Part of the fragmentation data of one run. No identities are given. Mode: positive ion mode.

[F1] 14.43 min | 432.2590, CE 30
mid (10-50%): 71.805 80.653 83.705 102.128 159.065 343.646
high (>50%): 88.112

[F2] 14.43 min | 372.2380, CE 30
mid (10-50%): 69.031 72.293 74.096 76.229 191.282
high (>50%): 88.112

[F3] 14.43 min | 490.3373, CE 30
mid (10-50%): 99.044 189.967 235.042 258.902 323.878
high (>50%): 59.060 88.112

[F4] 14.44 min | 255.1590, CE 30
high (>50%): 55.065 57.832 58.883 81.858 101.636

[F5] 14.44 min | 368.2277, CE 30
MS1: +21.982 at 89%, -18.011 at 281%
high (>50%): 50.233 51.588 55.140 58.441 304.091

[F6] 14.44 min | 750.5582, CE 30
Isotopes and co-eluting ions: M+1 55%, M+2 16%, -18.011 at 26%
low (<10%): 89.115
high (>50%): 88.112

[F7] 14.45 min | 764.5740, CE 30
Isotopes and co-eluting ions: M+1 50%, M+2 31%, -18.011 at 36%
low (<10%): 87.019 184.074 666.414
high (>50%): 102.127

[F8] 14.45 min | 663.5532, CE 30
low (<10%): 325.213 383.141 440.207 552.333 608.394
mid (10-50%): 439.203 496.269 607.391
high (>50%): 495.266 551.328

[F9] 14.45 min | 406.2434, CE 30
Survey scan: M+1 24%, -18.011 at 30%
mid (10-50%): 95.058 123.080 244.898
high (>50%): 88.112

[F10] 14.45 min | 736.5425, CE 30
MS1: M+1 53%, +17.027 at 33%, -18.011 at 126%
high (>50%): 102.688 120.966 121.533 123.976 164.010

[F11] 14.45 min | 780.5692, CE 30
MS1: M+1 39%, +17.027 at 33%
low (<10%): 184.074 195.034
high (>50%): 118.122

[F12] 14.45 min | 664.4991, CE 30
low (<10%): 383.141 497.276 607.393
mid (10-50%): 439.204 440.207 495.266 551.327 608.393
high (>50%): 496.269 552.332

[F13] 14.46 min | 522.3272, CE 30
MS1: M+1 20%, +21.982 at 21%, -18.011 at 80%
mid (10-50%): 79.081 123.080 332.034 402.379
high (>50%): 88.112

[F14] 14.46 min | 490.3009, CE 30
mid (10-50%): 59.060 97.065 243.739
high (>50%): 88.112

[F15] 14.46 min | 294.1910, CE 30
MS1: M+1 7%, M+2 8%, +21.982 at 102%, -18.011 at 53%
high (>50%): 130.868 140.997 148.838 224.104

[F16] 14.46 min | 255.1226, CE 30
high (>50%): 62.642 91.569 97.808 225.057 237.186

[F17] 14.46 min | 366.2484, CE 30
high (>50%): 91.066 101.059 101.911 123.148

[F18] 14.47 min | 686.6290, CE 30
high (>50%): 240.509

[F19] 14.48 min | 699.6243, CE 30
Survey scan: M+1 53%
high (>50%): 124.998 132.148 242.960 281.119 643.677

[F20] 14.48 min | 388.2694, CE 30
mid (10-50%): 74.097 104.299 118.465 136.706 319.914
high (>50%): 88.112

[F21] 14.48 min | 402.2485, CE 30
mid (10-50%): 53.331 56.160 57.298 102.128 213.993
high (>50%): 88.112

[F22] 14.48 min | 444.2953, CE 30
mid (10-50%): 69.330 70.384 158.973
high (>50%): 88.112

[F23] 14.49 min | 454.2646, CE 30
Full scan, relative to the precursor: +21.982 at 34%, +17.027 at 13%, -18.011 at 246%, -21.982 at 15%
high (>50%): 63.125 74.537 88.112 237.440 306.098 328.083

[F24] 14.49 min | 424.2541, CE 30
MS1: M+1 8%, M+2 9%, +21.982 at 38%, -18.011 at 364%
high (>50%): 88.112 89.060 133.086 239.150 316.392 324.236

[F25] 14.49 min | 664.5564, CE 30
low (<10%): 384.140 497.275 553.332
mid (10-50%): 439.202 440.207 495.266 551.329 608.393
high (>50%): 496.269 552.332

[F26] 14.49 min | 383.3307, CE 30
mid (10-50%): 78.854 88.112 128.812 132.725 163.119 191.764 199.487 211.507
high (>50%): 383.329

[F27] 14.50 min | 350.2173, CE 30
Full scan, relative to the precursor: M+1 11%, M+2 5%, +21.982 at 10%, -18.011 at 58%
high (>50%): 51.772 55.860 85.634 87.984 150.755 157.482 249.977

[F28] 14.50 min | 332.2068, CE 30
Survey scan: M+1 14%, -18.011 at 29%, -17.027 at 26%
mid (10-50%): 100.988 238.053 328.268
high (>50%): 88.112

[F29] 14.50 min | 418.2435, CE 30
mid (10-50%): 59.060 67.032 94.082 102.128
high (>50%): 88.112

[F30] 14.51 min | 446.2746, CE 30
mid (10-50%): 59.060 102.128 430.214
high (>50%): 88.112

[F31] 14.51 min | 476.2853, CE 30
mid (10-50%): 109.869 113.059
high (>50%): 59.060 73.924 74.096 88.112 267.138

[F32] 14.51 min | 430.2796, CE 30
mid (10-50%): 54.084 59.061 88.944 261.826 298.805
high (>50%): 88.112

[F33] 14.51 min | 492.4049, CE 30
mid (10-50%): 59.060 88.112 173.175 396.031
high (>50%): 102.128

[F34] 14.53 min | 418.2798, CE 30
mid (10-50%): 50.949 59.060 74.096
high (>50%): 88.112

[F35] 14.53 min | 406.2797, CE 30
mid (10-50%): 64.866
high (>50%): 51.695 88.112

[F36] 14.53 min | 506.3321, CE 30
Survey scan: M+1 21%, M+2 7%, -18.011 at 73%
mid (10-50%): 59.061 231.115 490.104
high (>50%): 88.112

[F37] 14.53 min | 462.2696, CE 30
mid (10-50%): 102.128 126.101 386.878
high (>50%): 88.112

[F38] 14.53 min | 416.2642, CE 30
mid (10-50%): 142.014 183.945 408.746
high (>50%): 88.112

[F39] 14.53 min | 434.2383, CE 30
mid (10-50%): 50.010 54.706 71.361 115.601
high (>50%): 88.112

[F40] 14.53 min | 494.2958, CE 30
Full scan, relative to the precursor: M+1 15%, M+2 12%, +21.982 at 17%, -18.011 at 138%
high (>50%): 59.060 97.065 102.127 161.158 250.865

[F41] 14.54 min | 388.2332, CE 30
mid (10-50%): 74.096 89.100 280.141
high (>50%): 88.112

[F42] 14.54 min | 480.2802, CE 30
mid (10-50%): 98.265 99.043 174.514
high (>50%): 59.060 88.112

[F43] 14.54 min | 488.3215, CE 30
mid (10-50%): 67.626 87.566 89.798 91.649 102.127 148.619 212.842
high (>50%): 88.112

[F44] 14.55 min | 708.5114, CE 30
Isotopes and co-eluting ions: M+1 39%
low (<10%): 566.522 608.394
mid (10-50%): 439.203 496.269 552.331 567.525 663.453
high (>50%): 495.266 551.328 607.391

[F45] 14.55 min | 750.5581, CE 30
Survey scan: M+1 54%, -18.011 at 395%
low (<10%): 95.574 137.464 650.376 709.368
high (>50%): 88.112

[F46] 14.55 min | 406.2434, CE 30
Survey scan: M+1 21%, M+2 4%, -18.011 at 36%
mid (10-50%): 97.065 101.167 232.590 261.008
high (>50%): 88.112

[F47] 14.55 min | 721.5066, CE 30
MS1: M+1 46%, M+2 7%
high (>50%): 89.653 92.439 100.395 128.361 171.980 210.151

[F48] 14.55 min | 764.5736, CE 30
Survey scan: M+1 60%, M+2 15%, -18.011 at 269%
low (<10%): 91.054 96.042 185.078 361.272
mid (10-50%): 184.073
high (>50%): 102.128

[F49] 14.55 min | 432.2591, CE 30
mid (10-50%): 59.060 99.044 102.128
high (>50%): 88.112

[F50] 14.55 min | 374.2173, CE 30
mid (10-50%): 81.823 99.759 107.902 117.264 119.615 157.388 257.049
high (>50%): 88.112

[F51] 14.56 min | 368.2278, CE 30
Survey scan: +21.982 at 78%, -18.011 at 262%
high (>50%): 53.602 66.317 77.212 78.618 81.575 86.191 92.142 136.618 234.826 324.221

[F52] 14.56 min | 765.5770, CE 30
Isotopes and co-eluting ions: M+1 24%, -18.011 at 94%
low (<10%): 144.102 184.072 209.905 340.320
mid (10-50%): 103.131 120.966 164.009 603.533 625.518
high (>50%): 102.127

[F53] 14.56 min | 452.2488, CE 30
mid (10-50%): 99.957 155.195 301.244
high (>50%): 89.060 106.029

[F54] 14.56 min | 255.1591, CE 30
high (>50%): 96.914 123.160 159.116 193.238 239.126

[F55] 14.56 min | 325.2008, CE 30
high (>50%): 50.177 55.971 56.863 57.788 71.433 94.801 149.696 185.253 289.512

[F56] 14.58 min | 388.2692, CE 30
mid (10-50%): 59.060 68.057 341.351
high (>50%): 88.112

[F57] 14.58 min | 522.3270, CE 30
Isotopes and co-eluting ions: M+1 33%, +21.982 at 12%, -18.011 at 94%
mid (10-50%): 97.065
high (>50%): 88.112 102.128 151.994

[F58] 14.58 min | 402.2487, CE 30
mid (10-50%): 102.127 151.990 153.385
high (>50%): 88.112

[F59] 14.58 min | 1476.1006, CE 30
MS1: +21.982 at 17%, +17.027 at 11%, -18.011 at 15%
low (<10%): 186.882 316.238 457.468 550.735 708.853 1318.773
mid (10-50%): 592.542 604.530
high (>50%): 591.537 603.535

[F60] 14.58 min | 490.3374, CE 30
mid (10-50%): 59.060 94.964 344.386
high (>50%): 88.112

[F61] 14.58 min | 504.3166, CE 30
mid (10-50%): 59.060 74.096 75.100 176.158 379.782 398.696
high (>50%): 88.112

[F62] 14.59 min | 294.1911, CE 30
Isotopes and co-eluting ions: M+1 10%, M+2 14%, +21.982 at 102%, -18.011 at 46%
high (>50%): 61.075 85.793 89.847 100.102 252.642

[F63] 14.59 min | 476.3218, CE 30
mid (10-50%): 61.807 129.159 139.192
high (>50%): 59.060 88.112

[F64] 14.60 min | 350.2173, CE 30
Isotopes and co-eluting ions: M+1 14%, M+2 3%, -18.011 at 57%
high (>50%): 75.689 122.615

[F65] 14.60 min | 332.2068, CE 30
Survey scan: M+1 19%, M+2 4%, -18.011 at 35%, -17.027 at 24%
high (>50%): 88.112 114.079 122.391 173.090 208.294 302.605

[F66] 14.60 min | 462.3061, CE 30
mid (10-50%): 59.060 61.001 89.113 112.018 169.086 170.796
high (>50%): 88.112 102.127

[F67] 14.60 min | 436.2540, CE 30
low (<10%): 57.070
mid (10-50%): 71.086 167.034
high (>50%): 149.023

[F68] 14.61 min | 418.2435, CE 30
mid (10-50%): 54.862 56.385 72.549 74.097 114.438 127.138 155.243 155.262 168.506
high (>50%): 88.112

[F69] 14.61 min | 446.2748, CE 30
mid (10-50%): 59.060 64.208 73.735 113.570 126.341 224.667 230.437 241.668 315.362
high (>50%): 88.112

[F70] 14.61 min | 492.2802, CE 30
mid (10-50%): 97.065 312.913
high (>50%): 88.112 102.128

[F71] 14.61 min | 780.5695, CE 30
low (<10%): 119.131 184.076 242.537
high (>50%): 118.123

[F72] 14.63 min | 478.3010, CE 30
low (<10%): 56.961 120.168 136.735 173.388 312.667
high (>50%): 88.112

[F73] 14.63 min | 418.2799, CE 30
mid (10-50%): 59.060 416.713
high (>50%): 74.096 88.112 102.128

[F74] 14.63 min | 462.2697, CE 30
mid (10-50%): 59.060 74.052 228.087 263.112
high (>50%): 88.112 102.128

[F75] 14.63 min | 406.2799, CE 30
mid (10-50%): 124.973
high (>50%): 88.112 97.065 128.011 135.864

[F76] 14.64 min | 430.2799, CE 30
mid (10-50%): 55.925 59.060 151.116 282.833 344.400
high (>50%): 88.112

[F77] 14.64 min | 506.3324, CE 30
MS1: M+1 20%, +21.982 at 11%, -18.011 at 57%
mid (10-50%): 72.693 137.040 144.588 187.699
high (>50%): 88.112

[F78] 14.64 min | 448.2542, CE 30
mid (10-50%): 72.876 94.897 113.060 157.087 235.082 349.132
high (>50%): 88.112

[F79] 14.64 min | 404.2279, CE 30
mid (10-50%): 71.166 86.350 159.275 195.548 315.044 323.768
high (>50%): 88.112

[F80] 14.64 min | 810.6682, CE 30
low (<10%): 124.037 137.025 186.078 441.240 600.481 709.507
mid (10-50%): 120.966 185.076
high (>50%): 184.073 222.014

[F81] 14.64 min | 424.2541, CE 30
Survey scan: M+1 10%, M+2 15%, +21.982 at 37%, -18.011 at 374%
high (>50%): 51.606 62.142 66.444 75.720 133.086 165.125

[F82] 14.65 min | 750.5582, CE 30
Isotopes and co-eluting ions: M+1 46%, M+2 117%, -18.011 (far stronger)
low (<10%): 184.074 213.164 238.866 405.764 436.255 517.819
high (>50%): 88.112

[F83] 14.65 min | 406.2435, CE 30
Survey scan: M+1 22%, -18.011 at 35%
high (>50%): 79.912 88.112 155.830 301.044

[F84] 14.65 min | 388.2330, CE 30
mid (10-50%): 59.060 76.956 77.744 104.258
high (>50%): 88.112

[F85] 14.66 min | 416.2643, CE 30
mid (10-50%): 119.086 252.153 280.143
high (>50%): 88.112

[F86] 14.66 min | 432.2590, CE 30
mid (10-50%): 54.452 74.096 99.494 151.699 323.469
high (>50%): 88.112

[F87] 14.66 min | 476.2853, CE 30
high (>50%): 59.061 88.112 95.010 102.128 192.236 265.712 291.915 342.845 347.711

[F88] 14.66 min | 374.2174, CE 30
mid (10-50%): 65.947 74.097 83.078 260.753 310.255
high (>50%): 88.112

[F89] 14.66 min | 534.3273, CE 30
mid (10-50%): 81.399 146.930
high (>50%): 59.060 69.138 101.771 105.475 141.722 154.259 225.654 250.254

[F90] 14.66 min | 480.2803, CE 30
mid (10-50%): 56.551 63.019 141.154 314.400
high (>50%): 88.112

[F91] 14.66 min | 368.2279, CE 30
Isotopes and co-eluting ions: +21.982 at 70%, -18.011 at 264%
high (>50%): 50.485 70.158 95.405 99.636 158.344 332.757

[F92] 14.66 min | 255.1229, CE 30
high (>50%): 89.994 94.953 97.064 123.081 140.159 143.998 149.945 175.933

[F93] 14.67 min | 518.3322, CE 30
mid (10-50%): 55.065 59.060 65.038 206.091 241.219 364.300 471.145
high (>50%): 88.112

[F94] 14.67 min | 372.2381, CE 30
mid (10-50%): 67.216 95.832 119.293 119.435 148.807
high (>50%): 88.112

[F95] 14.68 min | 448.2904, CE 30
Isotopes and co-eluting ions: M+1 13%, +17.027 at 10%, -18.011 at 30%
mid (10-50%): 58.602 117.596 154.653
high (>50%): 88.112

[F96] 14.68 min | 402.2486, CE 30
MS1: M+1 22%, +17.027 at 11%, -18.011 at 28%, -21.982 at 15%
mid (10-50%): 50.926 55.974 235.796
high (>50%): 88.112 102.128 325.176

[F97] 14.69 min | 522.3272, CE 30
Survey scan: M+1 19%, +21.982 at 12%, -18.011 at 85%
high (>50%): 88.112 271.908 275.950 340.374 390.440

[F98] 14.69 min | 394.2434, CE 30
high (>50%): 88.112 90.375 94.739 98.389 99.742 117.177 127.685 130.731 196.397

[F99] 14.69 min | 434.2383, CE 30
high (>50%): 74.096 88.112 97.065 307.736

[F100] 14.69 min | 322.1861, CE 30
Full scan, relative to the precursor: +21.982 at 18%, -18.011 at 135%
high (>50%): 59.059 61.909 72.897 76.080 99.137 142.068 171.860 187.847 190.976 217.137

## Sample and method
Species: Caenorhabditis elegans
Instrument: Thermo Orbitrap ID-X Tribrid
Run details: method: positive mode lipidomics, C18; time: day 1 adult; genotype: osm-8(dr170) mutant; medium: NGM plates with OP50, 51 mM NaCl; material: whole worms (day 1 adults); sample source: C.Elegans tissue
Data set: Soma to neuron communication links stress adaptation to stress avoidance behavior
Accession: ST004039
